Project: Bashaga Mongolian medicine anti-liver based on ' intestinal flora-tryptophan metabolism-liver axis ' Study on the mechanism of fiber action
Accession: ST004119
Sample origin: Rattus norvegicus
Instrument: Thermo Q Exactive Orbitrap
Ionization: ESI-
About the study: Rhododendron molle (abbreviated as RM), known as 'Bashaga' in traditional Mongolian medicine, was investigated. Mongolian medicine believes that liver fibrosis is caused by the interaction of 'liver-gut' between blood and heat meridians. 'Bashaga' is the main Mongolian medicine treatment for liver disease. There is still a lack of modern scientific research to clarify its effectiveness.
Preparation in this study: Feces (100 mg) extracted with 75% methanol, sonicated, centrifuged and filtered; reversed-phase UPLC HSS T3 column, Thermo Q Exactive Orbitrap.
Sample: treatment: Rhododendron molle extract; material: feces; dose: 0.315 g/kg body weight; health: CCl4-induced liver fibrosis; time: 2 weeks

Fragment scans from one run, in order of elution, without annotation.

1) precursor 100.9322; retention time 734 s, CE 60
M/Z	Relative (%)
99.9243	100
100.9244	9
100.9321	6
100.9594	5

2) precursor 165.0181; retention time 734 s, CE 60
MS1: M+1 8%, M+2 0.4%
M/Z	Relative (%)
66.0083	100
68.0141	14
89.9241	16
115.0145	14
144.9885	13
155.9877	15

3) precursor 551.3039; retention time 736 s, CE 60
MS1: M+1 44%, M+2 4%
M/Z	Relative (%)
61.9867	6
84.1156	5
90.0674	5
96.9586	8
99.9243	100
115.9192	39
116.9269	61
138.9108	5
140.1266	5
319.7520	6

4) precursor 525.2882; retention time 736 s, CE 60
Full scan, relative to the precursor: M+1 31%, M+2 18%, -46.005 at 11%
M/Z	Relative (%)
99.9241	100
100.9318	21
115.9194	26
116.9273	56
192.8663	13
272.8098	13
277.8594	16
280.2322	17
294.9097	16
409.8102	16
500.2032	21

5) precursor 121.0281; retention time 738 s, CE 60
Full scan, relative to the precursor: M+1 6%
M/Z	Relative (%)
51.4994	54
53.5154	55
53.8139	50
60.5315	61
61.9868	100
65.9969	81
66.7989	53
84.7268	58
92.3441	85

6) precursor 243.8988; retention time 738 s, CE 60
M/Z	Relative (%)
61.9869	100

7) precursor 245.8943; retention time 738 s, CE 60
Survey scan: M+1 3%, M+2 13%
M/Z	Relative (%)
61.9869	100

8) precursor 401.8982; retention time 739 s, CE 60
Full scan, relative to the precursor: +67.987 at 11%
M/Z	Relative (%)
61.9869	100

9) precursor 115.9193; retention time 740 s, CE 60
M/Z	Relative (%)
99.9243	100
100.9244	7
115.9192	14

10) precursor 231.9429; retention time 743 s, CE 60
M/Z	Relative (%)
61.9869	100

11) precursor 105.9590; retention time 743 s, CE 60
M/Z	Relative (%)
59.0872	1
64.0052	1
65.0129	6
90.0056	1
105.9590	100

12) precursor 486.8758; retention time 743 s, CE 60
M/Z	Relative (%)
87.1233	84
144.0283	100
260.2412	97
296.9074	98

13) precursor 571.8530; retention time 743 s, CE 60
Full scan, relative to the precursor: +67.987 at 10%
M/Z	Relative (%)
92.8755	91
102.0510	100
118.0918	91
384.4446	84

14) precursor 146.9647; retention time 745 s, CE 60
M/Z	Relative (%)
61.9869	100

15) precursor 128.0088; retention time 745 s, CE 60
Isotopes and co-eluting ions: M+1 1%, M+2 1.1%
M/Z	Relative (%)
61.0559	100
61.8853	84
62.0013	82

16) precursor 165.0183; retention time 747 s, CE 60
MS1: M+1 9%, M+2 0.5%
M/Z	Relative (%)
66.0081	100
73.9947	17
93.9345	21
133.1014	21

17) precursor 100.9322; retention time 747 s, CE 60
M/Z	Relative (%)
99.9243	100
100.9245	9
100.9321	7
100.9595	9

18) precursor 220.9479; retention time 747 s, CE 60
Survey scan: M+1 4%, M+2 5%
M/Z	Relative (%)
54.9584	19
61.9870	80
135.9700	100
220.9505	24

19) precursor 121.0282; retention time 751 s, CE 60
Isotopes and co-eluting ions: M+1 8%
M/Z	Relative (%)
63.4581	22
65.9970	100
92.3419	35

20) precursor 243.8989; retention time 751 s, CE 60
M/Z	Relative (%)
61.9869	100

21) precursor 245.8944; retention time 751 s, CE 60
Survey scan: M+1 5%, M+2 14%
M/Z	Relative (%)
61.9869	100

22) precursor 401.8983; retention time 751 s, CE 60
M/Z	Relative (%)
61.9869	100

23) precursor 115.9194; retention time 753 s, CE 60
M/Z	Relative (%)
99.9243	100
100.9245	9
115.9193	12

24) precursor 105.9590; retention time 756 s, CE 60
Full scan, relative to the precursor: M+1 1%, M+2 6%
M/Z	Relative (%)
64.0051	2
65.0130	6
105.9590	100

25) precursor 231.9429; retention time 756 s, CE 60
M/Z	Relative (%)
61.9869	100

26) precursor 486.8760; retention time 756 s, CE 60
M/Z	Relative (%)
92.3429	100
113.5950	18
115.3770	18
175.2427	18
445.8849	25

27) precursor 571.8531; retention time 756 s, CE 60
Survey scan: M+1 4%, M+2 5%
M/Z	Relative (%)
119.1303	77
188.1448	93
437.1597	91
468.3953	100
553.8531	100

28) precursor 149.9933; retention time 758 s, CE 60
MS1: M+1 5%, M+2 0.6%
M/Z	Relative (%)
61.9869	100
63.9910	45
92.7244	49
113.9063	45

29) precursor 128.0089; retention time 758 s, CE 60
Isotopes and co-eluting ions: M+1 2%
M/Z	Relative (%)
50.1210	39
76.2171	53
79.3247	49
87.8219	52
92.3403	84
99.9243	100
109.5086	50

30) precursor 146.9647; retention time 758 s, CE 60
M/Z	Relative (%)
61.9869	100

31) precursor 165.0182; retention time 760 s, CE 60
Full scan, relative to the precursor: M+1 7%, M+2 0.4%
M/Z	Relative (%)
56.9450	55
66.0081	100
89.9242	100
144.1175	66

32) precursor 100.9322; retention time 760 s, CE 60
M/Z	Relative (%)
99.9243	100
100.9245	8
100.9321	6
100.9594	6

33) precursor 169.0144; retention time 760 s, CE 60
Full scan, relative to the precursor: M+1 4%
M/Z	Relative (%)
59.4447	11
65.9970	100
92.3429	28
114.0082	29
127.7022	12
131.9179	13
141.2894	12

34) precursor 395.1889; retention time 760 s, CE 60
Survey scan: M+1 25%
M/Z	Relative (%)
67.9231	18
79.9558	19
99.9243	96
116.9271	100
183.0116	33
196.7654	21
280.0837	18

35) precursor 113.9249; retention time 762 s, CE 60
M/Z	Relative (%)
97.9299	100
113.9250	23

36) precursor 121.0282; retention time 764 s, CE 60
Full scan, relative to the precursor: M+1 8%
M/Z	Relative (%)
61.9867	76
64.0051	100
65.9970	89
118.1284	76

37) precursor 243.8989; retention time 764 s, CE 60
M/Z	Relative (%)
61.9869	100

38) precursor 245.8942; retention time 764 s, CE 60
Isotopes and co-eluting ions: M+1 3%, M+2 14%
M/Z	Relative (%)
61.9869	100

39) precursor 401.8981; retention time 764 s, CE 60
M/Z	Relative (%)
61.9869	100
92.3422	4

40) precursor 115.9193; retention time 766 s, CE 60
M/Z	Relative (%)
99.9243	100
100.9244	7
115.9193	14

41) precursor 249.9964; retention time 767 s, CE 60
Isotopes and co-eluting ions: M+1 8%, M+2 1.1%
M/Z	Relative (%)
61.9868	100
89.1079	4
114.0620	5
121.0283	16
158.0815	5

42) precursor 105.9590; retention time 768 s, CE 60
M/Z	Relative (%)
64.0052	2
65.0130	8
65.7479	1
65.8038	2
74.1620	1
90.4012	1
92.3429	9
105.9590	100

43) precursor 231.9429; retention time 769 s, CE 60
M/Z	Relative (%)
61.9869	100

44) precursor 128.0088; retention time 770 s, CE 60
M/Z	Relative (%)
72.0588	81
91.8732	81
99.9245	100
115.0109	80

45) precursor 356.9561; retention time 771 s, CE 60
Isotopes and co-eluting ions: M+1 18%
M/Z	Relative (%)
58.8593	4
61.9869	100
70.8950	5
92.3446	10
111.7562	4
137.2603	5
176.6005	5
307.0483	5

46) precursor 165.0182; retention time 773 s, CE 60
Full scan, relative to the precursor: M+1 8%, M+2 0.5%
M/Z	Relative (%)
66.0083	100
84.0654	10
86.9202	10
89.9240	12
101.0399	10
158.8436	13

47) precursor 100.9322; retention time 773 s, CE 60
M/Z	Relative (%)
99.9243	100
100.9245	8
100.9321	7
100.9594	9

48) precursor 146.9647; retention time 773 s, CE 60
M/Z	Relative (%)
61.9869	100

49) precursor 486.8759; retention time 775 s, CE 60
M/Z	Relative (%)
86.4902	18
90.0266	16
92.3414	100
127.6615	21
130.7045	19
142.5654	17
197.7442	18
296.5200	22

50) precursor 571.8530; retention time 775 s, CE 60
M/Z	Relative (%)
124.8561	62
189.0057	63
295.8087	61
521.1991	100

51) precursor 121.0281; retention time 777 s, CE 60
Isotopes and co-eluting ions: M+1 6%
M/Z	Relative (%)
65.9969	100
68.8903	73
72.7313	62
